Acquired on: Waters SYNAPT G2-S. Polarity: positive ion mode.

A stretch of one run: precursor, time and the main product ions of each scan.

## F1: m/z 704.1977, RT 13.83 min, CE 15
large, over 20%: m/z 704.1978
small, up to 20%: m/z 106.1422, 110.0720, 115.1506, 116.1237, 121.0913, 126.0561, 129.1027, 136.9770, 145.0698, 151.1366, 204.0680, 219.9788, 607.0995, 614.3611, 645.1594, 665.0906, 671.6701

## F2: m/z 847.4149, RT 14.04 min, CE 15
large, over 20%: m/z 102.0706, 120.0805, 123.8989, 129.1039, 399.7164, 802.4184, 807.2846, 808.9594, 812.9660, 815.5428, 817.7889, 820.7281, 822.1498, 839.5870, 843.3631, 843.7154, 844.2503, 845.4116

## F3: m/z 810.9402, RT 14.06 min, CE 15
large, over 20%: m/z 110.0718, 120.0829, 129.1022, 130.0493, 136.0772, 235.1165, 254.1511, 597.2881, 677.4573, 721.2915, 725.4777, 733.8755, 734.2092, 735.6398, 742.3701, 778.1185, 801.2090, 808.1309

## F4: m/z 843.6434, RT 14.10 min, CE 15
large, over 20%: m/z 110.0720, 120.0790, 120.0842, 121.1228, 122.8751, 128.1558, 129.1015, 130.0505, 395.1468, 491.0441, 692.2272, 758.0635, 763.2236, 769.7167, 770.2317, 813.8741, 822.1463, 838.4494

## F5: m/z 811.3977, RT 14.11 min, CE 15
large, over 20%: m/z 110.0717, 129.1023, 130.0488, 742.4717, 747.9796, 757.5734, 778.2441, 780.8295, 794.3927, 799.1096, 799.9734, 802.5840, 808.1443
small, up to 20%: m/z 393.7162, 449.2144, 701.5943, 777.9567, 783.1628

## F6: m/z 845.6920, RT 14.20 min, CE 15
large, over 20%: m/z 110.0707, 120.0813, 129.1016, 136.0761, 169.1329, 226.9667, 759.1657, 771.7122, 807.3936, 824.7336, 825.1505, 825.9033, 826.4011, 829.9616, 831.9166, 833.1467, 834.6456, 838.9874

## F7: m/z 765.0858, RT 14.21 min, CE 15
large, over 20%: m/z 110.0690, 110.0729, 129.1026, 136.0754, 169.0590, 240.1366, 408.2022, 594.9235, 671.3666, 689.2006, 690.2180, 706.8845, 710.5090, 714.1368, 736.9575, 740.1016, 754.8724, 765.0862

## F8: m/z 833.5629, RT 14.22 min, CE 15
large, over 20%: m/z 129.1032, 136.0758, 221.0840, 267.0011, 281.0500, 355.0698, 356.0696, 416.0313, 726.1243, 749.7233, 771.8640, 783.8610, 801.8212, 828.1441, 829.1306
small, up to 20%: m/z 755.8870, 785.0796, 819.5825

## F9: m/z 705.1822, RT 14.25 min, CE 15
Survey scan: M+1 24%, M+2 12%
large, over 20%: m/z 705.1813

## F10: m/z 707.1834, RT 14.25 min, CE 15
large, over 20%: m/z 707.1843
small, up to 20%: m/z 110.0724, 129.1020, 130.0510, 173.0568, 197.1230, 214.0808, 342.1586, 367.1049, 393.0507, 399.2284, 560.0393, 623.6433, 661.5330, 674.6858, 689.9889, 694.9415, 705.1791

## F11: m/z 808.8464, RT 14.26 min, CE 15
large, over 20%: m/z 110.0716, 120.0814, 129.0668, 129.1010, 624.9790, 689.1996, 706.3469, 710.3223, 728.7351, 744.6078, 769.3705, 773.6686, 780.9415, 783.0677, 793.1143, 798.1432, 798.9848, 799.7324

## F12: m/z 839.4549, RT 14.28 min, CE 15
large, over 20%: m/z 110.0731, 120.0790, 129.1016, 155.0837, 708.3723, 760.0875, 768.6735, 786.2543, 811.4253, 817.7841, 818.2254, 818.7380, 821.4982, 832.6686, 834.3203, 835.1338, 835.4456, 836.7971

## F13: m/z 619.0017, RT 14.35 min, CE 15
large, over 20%: m/z 129.1023, 193.7791, 580.9868, 619.0074
small, up to 20%: m/z 136.0636, 243.1149, 382.3015, 406.7336, 410.2379, 526.0231, 528.3405, 575.6590, 581.3294, 581.6603, 582.3295, 605.3555, 613.3305, 615.6296

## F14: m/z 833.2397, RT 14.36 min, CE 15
large, over 20%: m/z 110.0721, 147.0659, 221.0842, 281.0500, 282.0522, 355.0705, 818.3650
small, up to 20%: m/z 129.1044, 266.9991, 356.0676, 356.0759, 357.0643, 357.0732, 669.1384, 765.0955, 792.4699, 824.1221, 824.8907

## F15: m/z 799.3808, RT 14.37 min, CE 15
large, over 20%: m/z 110.0709, 129.1024, 169.0607, 663.3322, 706.3801, 714.3461, 722.7354, 755.8753, 765.2175, 766.0340, 769.6210, 770.1151, 774.0884, 778.6113, 786.5480, 788.4982, 796.5028, 797.5666

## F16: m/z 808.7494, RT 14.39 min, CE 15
large, over 20%: m/z 101.1346, 103.9515, 105.8453, 106.9115, 107.9171, 110.0725, 117.1204, 129.1030, 138.0652, 151.1734, 156.0842, 156.9586, 272.9794, 721.5642, 734.6386, 792.3727, 799.7696, 806.0068

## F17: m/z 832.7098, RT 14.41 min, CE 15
large, over 20%: m/z 110.0715, 129.1033, 221.0842, 266.9987, 281.0507, 282.0516, 355.0619, 355.0706, 356.0749, 786.2869, 799.7450, 817.2880, 825.8430
small, up to 20%: m/z 147.0663, 283.0467, 326.9649, 415.0313, 799.9139

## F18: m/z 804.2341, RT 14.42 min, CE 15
large, over 20%: m/z 110.0730, 120.0828, 129.1040, 130.0510, 136.0751, 686.0331, 738.9491, 744.7341, 765.7073, 767.4803, 782.7249, 785.0643, 786.5548, 786.8392, 787.6383, 794.0818, 799.4024, 801.8563

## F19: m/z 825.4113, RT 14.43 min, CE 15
large, over 20%: m/z 110.0723, 129.1028, 136.0745, 159.0903, 181.0978, 219.8609, 701.3340, 733.0255, 762.5953, 763.0532, 769.8132, 777.5031, 785.5544, 786.8920, 794.2307, 802.1793, 817.8213, 825.4169

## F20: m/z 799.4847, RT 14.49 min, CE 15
large, over 20%: m/z 110.0727, 129.1034, 136.0756, 660.7018, 665.8456, 689.8121, 705.6376, 706.1841, 711.5457, 738.3157, 740.4361, 759.0408, 760.5247, 776.4587, 778.9117, 785.8225, 789.2910, 796.8824

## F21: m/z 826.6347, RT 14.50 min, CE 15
large, over 20%: m/z 110.0724, 120.0812, 129.1050, 195.1119, 392.6587, 715.6445, 730.6047, 742.3683, 744.7972, 802.0488, 803.1170, 806.7320, 810.2652, 813.5931, 813.8722, 818.5447, 821.0163, 824.4484

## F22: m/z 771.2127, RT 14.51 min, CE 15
large, over 20%: m/z 110.0714, 129.1005, 130.0509, 167.0826, 185.1654, 231.0425, 266.8368, 487.2086, 626.8926, 632.6927, 694.4790, 697.3399, 722.9605, 734.2214, 734.4133, 737.8517, 739.9832, 747.1882

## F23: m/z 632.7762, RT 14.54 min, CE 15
large, over 20%: m/z 624.2641, 624.7661, 632.7750
small, up to 20%: m/z 141.0450, 310.6630, 359.1655, 362.0449, 367.6802, 377.0563, 488.7252, 506.0967, 566.7399, 566.7535, 567.2560, 575.7596, 576.2577, 625.2560, 625.2700

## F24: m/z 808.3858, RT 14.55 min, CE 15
large, over 20%: m/z 110.0717, 120.0796, 129.1018, 130.0497, 184.0751, 684.2255, 705.0092, 719.2112, 749.2522, 777.8061, 784.1451, 788.2206, 796.6710, 800.5375, 801.0873, 801.1585, 801.4551, 804.6854

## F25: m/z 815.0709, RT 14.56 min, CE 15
large, over 20%: m/z 110.0713, 120.0808, 129.1019, 155.0821, 349.3932, 720.2638, 772.2652, 781.2144, 788.1326, 791.0406, 799.4768, 800.7241, 802.1973, 804.3315, 809.7635, 810.6271, 812.7300, 815.0760

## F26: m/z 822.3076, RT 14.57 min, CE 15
large, over 20%: m/z 110.0713, 120.0795, 129.1027, 130.0482, 136.0769, 209.0942, 235.1101, 666.8646, 731.8132, 780.2225, 800.7327, 801.0583, 817.2444, 817.6089, 820.0360, 820.3022, 820.3481, 820.6821

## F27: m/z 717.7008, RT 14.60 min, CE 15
large, over 20%: m/z 129.1023, 168.9578, 701.5340, 717.7025
small, up to 20%: m/z 103.9761, 120.0796, 124.1435, 139.9825, 148.9776, 201.8810, 273.9838, 289.0411, 382.0520, 435.9353, 590.9675, 669.4664, 699.3663, 708.1458

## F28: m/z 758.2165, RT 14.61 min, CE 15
large, over 20%: m/z 147.0653, 207.0321, 221.0841, 281.0466, 281.0534, 341.0168, 355.0695, 429.0866, 503.1072
small, up to 20%: m/z 222.0845, 266.9959, 282.0563, 326.9659, 357.0710, 406.3244, 415.0299, 415.0381, 659.3096

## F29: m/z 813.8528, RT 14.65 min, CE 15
large, over 20%: m/z 110.0724, 120.0817, 510.2389, 627.9819, 681.2858, 682.9749, 695.3808, 717.6205, 735.8132, 756.1219, 761.2305, 771.3740, 790.5162, 791.3206, 791.9537, 799.5641, 805.8624, 805.9448

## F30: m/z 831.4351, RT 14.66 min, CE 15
large, over 20%: m/z 129.1023, 147.0658, 221.0851, 266.9990, 281.0526, 341.0185, 355.0696
small, up to 20%: m/z 120.0796, 207.0336, 221.0803, 266.9938, 282.0522, 356.0708, 357.0672, 718.5959, 718.6705, 721.9182, 764.7502
